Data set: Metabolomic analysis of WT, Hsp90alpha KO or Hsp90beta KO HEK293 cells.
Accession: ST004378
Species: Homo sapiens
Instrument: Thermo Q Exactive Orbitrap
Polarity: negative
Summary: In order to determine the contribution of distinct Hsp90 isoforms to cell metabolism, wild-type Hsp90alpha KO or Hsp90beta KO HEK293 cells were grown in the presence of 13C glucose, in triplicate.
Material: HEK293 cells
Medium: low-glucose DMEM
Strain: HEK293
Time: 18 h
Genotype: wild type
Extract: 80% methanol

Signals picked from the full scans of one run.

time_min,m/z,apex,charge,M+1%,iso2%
12.62,184.061,6.3e4,-,-,-
12.62,96.980,5.8e4,-,-,-
12.62,194.975,3.8e4,-,-,-
12.64,99.020,1.1e5,-,-,-
12.64,194.901,1.0e5,-,-,-
12.64,130.059,6.3e4,-,-,-
12.64,155.010,6.1e4,-,-,-
12.64,398.886,4.7e4,-,-,-
12.64,178.977,4.4e4,-,-,-
12.66,178.884,1.2e5,-,-,-
12.66,513.822,9.2e4,-,-,-
12.66,264.039,7.0e4,-,-,-
12.66,362.016,5.8e4,-,-,-
12.66,261.029,4.3e4,-,-,-
12.68,95.976,6.9e4,-,-,-
12.68,103.031,6.6e4,-,-,-
12.68,361.013,6.3e4,-,-,-
12.68,138.031,5.8e4,-,-,-
12.68,525.941,5.4e4,-,-,-
12.68,194.988,4.9e4,-,-,-
12.68,169.051,4.9e4,-,-,-
12.68,192.067,4.6e4,-,-,-
12.68,190.999,3.7e4,-,-,-
12.70,197.895,2.0e5,-,-,-
12.70,334.880,1.9e5,-,-,-
12.70,107.053,1.2e5,-,-,-
12.70,167.046,8.3e4,-,-,-
12.70,195.017,5.8e4,-,-,-
12.70,198.893,5.7e4,-,-,-
12.70,220.887,4.0e4,-,-,-
12.70,359.005,3.7e4,-,-,-
12.72,144.030,1.2e5,-,-,-
12.72,185.118,9.2e4,-,-,-
12.72,294.872,6.5e4,-,-,-
12.72,100.040,5.4e4,-,-,-
12.72,90.019,5.1e4,-,-,-
12.72,390.020,4.7e4,-,-,-
12.72,183.066,3.5e4,-,-,-
12.72,140.024,3.4e4,-,-,-
12.74,610.805,3.7e5,-,-,-
12.74,296.056,3.0e5,-,-,-
12.74,392.026,1.2e5,1,32,-
12.74,902.785,6.2e4,-,-,-
12.74,251.148,5.8e4,-,-,-
12.74,180.067,5.2e4,-,-,-
12.74,194.057,4.3e4,-,-,-
12.74,172.062,4.2e4,-,-,-
12.74,128.040,3.7e4,-,-,-
12.76,172.025,1.4e5,-,-,-
12.76,291.040,1.2e5,-,-,-
12.76,124.007,1.1e5,-,-,-
12.76,149.028,9.6e4,-,-,-
12.76,163.025,8.8e4,-,-,-
12.76,292.043,7.5e4,-,-,-
12.76,171.981,7.1e4,-,-,-
12.76,148.044,6.0e4,-,-,-
12.76,118.041,4.9e4,-,-,-
12.76,264.973,3.5e4,-,-,-
12.79,294.050,1.7e5,-,-,-
12.79,293.046,1.7e5,-,-,-
12.79,706.822,1.1e5,-,-,-
12.79,389.016,6.3e4,-,-,-
12.79,295.053,6.0e4,-,-,-
12.79,130.015,5.8e4,-,-,-
12.79,163.015,5.0e4,-,-,-
12.79,254.913,4.4e4,-,-,-
12.79,330.879,4.1e4,-,-,-
12.81,391.021,2.2e5,-,-,-
12.81,158.925,1.6e5,-,-,-
12.81,394.033,1.4e5,-,-,-
12.81,103.004,1.2e5,-,-,-
12.81,145.009,9.4e4,-,-,-
12.81,534.804,9.4e4,-,-,-
12.81,804.802,6.1e4,-,-,-
12.81,231.006,5.6e4,-,-,-
12.81,264.160,5.2e4,-,-,-
12.81,119.039,4.7e4,-,-,-
12.81,437.013,4.6e4,-,-,-
12.81,137.941,4.1e4,-,-,-
12.81,269.249,3.7e4,-,-,-
12.83,136.024,2.3e5,-,-,-
12.83,414.886,5.3e4,-,-,-
12.83,308.057,4.1e4,-,-,-
12.83,211.061,3.9e4,-,-,-
12.83,148.040,3.2e4,-,-,-
12.85,97.041,7.1e4,-,-,-
12.85,308.072,5.9e4,-,-,-
12.85,154.026,5.8e4,-,-,-
12.85,534.990,5.0e4,-,-,-
12.85,144.111,4.8e4,-,-,-
12.85,173.045,3.9e4,-,-,-
12.87,387.010,2.8e5,-,-,-
12.87,150.002,8.6e4,-,-,-
12.87,424.076,6.4e4,-,-,-
12.87,425.080,5.5e4,-,-,-
12.87,728.803,5.3e4,-,-,-
12.87,406.033,4.6e4,-,-,-
12.87,172.142,4.4e4,-,-,-
12.87,128.072,3.8e4,-,-,-
12.87,624.808,3.5e4,-,-,-
